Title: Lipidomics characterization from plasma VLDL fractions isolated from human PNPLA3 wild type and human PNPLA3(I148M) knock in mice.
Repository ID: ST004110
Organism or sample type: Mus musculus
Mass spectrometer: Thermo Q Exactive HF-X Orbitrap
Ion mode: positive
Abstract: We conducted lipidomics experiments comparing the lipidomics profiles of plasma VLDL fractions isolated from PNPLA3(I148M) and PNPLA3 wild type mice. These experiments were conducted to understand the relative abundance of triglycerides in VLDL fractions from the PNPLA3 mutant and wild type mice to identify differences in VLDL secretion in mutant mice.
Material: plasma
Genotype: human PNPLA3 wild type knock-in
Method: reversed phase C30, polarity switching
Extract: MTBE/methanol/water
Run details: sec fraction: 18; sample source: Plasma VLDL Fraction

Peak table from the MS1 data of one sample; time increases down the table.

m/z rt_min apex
679.6350 14.33 1.3e5
302.2335 14.33 1.1e5
242.1610 14.33 1.1e5
549.5364 14.34 3.3e5
339.1391 14.34 2.0e5
233.1536 14.34 1.2e5
212.1758 14.34 1.1e5
730.6847 14.34 1.0e5
746.6613 14.34 1.0e5
240.1705 14.36 1.4e5
372.2801 14.36 1.3e5
202.6457 14.36 1.3e5
266.1475 14.36 1.3e5
344.0471 14.36 1.0e5
832.5832 14.37 2.6e5
538.5390 14.37 1.3e5
291.2536 14.37 1.2e5
202.6516 14.37 1.0e5
559.5179 14.39 2.2e5
513.4197 14.39 1.7e5
243.0194 14.39 1.3e5
837.6215 14.39 1.2e5
222.1347 14.39 1.2e5
255.1450 14.40 1.4e5
546.2856 14.40 1.3e5
432.2383 14.40 1.3e5
330.0313 14.40 1.3e5
595.5235 14.40 1.2e5
537.5358 14.42 3.3e5
560.5217 14.43 1.3e5
295.2491 14.43 1.2e5
786.6854 14.43 1.2e5
629.5030 14.43 1.1e5
665.6001 14.44 1.9e5
339.0514 14.44 1.2e5
1067.9435 14.46 2.4e5
1096.9703 14.46 1.8e5
541.4510 14.46 1.6e5
1053.9274 14.46 1.4e5
246.2220 14.46 1.3e5
